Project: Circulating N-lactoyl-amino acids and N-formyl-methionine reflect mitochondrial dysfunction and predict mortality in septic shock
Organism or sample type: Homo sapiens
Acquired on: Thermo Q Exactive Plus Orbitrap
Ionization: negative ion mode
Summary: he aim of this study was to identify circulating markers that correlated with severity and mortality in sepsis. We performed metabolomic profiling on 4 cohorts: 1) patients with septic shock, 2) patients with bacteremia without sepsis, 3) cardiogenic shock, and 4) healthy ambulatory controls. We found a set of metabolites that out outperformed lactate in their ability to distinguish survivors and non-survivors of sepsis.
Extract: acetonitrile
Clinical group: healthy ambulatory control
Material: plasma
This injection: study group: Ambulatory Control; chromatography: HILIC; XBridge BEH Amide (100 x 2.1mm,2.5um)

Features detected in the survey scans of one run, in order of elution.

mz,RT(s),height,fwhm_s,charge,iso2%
367.037,114,1.1e5,11,-,-
199.028,114,9.8e4,10,-,-
172.088,114,7.2e4,17,-,-
199.018,114,7.0e4,11,-,-
538.352,114,6.9e4,24,-,-
94.995,114,5.3e4,12,-,-
162.020,114,4.3e4,16,-,-
116.050,114,4.2e4,17,-,-
112.052,114,3.8e4,52,-,-
130.066,116,1.8e5,16,-,-
149.061,116,1.5e5,17,-,-
193.051,116,1.3e5,19,-,-
115.036,116,1.2e5,14,-,-
115.043,116,1.1e5,16,-,-
113.097,116,1.0e5,18,-,-
269.070,116,7.7e4,8,-,-
243.992,116,6.4e4,13,-,-
158.082,116,5.7e4,11,-,-
155.033,116,5.4e4,11,-,-
115.046,116,5.1e4,12,-,-
83.037,116,4.5e4,8,-,-
181.995,116,4.0e4,10,-,-
136.863,116,3.7e4,13,-,-
222.992,117,4.8e5,13,1,4
168.981,117,6.4e4,11,-,-
213.017,117,6.0e4,10,-,-
191.035,117,4.9e4,13,-,-
369.034,117,3.8e4,7,-,-
95.980,117,3.6e4,18,-,-
189.040,117,3.4e4,10,-,-
87.045,118,5.2e5,18,1,-
183.066,118,1.5e5,19,-,-
197.043,118,1.4e5,16,-,-
172.958,118,1.4e5,13,-,-
160.040,118,9.9e4,13,-,-
221.067,118,8.8e4,13,-,-
604.328,118,4.5e4,28,-,-
271.094,118,4.4e4,10,-,-
175.025,118,4.3e4,7,-,-
196.994,118,3.5e4,8,-,-
239.093,119,3.4e5,13,1,-
116.929,119,2.8e5,12,-,-
584.357,119,1.3e5,19,-,-
227.129,119,1.1e5,10,-,-
76.970,119,8.2e4,13,-,-
151.076,119,8.2e4,14,-,-
558.333,119,5.1e4,14,-,-
638.404,119,4.7e4,13,-,-
197.022,119,4.6e4,5,-,-
117.929,119,3.7e4,10,-,-
171.066,119,3.6e4,20,-,-
142.087,119,3.5e4,24,-,-
143.916,119,3.2e4,11,-,-
391.286,120,4.5e5,24,1,-
200.129,120,1.4e5,26,-,-
242.176,120,9.8e4,18,-,-
582.341,120,9.8e4,30,-,-
171.056,120,9.8e4,25,-,-
610.373,120,9.3e4,14,-,-
176.072,120,5.4e4,13,-,-
147.045,120,5.3e4,18,-,-
218.082,120,5.2e4,26,-,-
220.098,120,4.6e4,17,-,-
300.200,120,3.4e4,23,-,-
483.297,120,3.4e4,6,-,-
391.177,122,3.1e5,24,1,-
179.035,122,2.3e5,19,1,-
115.044,122,1.3e5,13,-,-
167.071,122,1.2e5,18,-,-
166.059,122,1.0e5,18,-,-
125.036,122,1.0e5,13,-,-
186.077,122,8.8e4,20,-,-
120.997,122,7.0e4,13,-,-
163.051,122,5.4e4,13,-,-
145.041,122,5.2e4,35,-,-
434.292,122,5.0e4,20,-,-
132.997,122,4.6e4,14,-,-
634.373,122,4.0e4,11,-,-
214.054,122,3.9e4,8,-,-
165.019,122,3.4e4,17,-,-
293.008,123,1.3e5,17,-,-
114.936,123,8.7e4,29,-,-
412.985,123,8.6e4,5,-,-
410.987,123,8.6e4,4,-,-
115.081,123,6.1e4,12,-,-
291.010,124,1.2e5,17,-,-
242.970,124,4.5e4,8,-,-
152.043,125,2.9e5,20,-,-
451.307,125,1.3e5,24,1,-
331.655,125,1.1e5,11,-,-
329.658,125,1.0e5,10,-,-
245.763,125,5.8e4,12,-,-
285.708,125,5.4e4,7,-,-
255.965,125,5.2e4,11,-,-
240.972,125,3.9e4,8,-,-
287.705,125,3.5e4,7,-,-
182.825,126,4.8e5,12,-,-
115.004,126,3.2e5,13,-,-
127.040,126,2.3e5,38,-,-
114.986,126,1.7e5,16,-,-
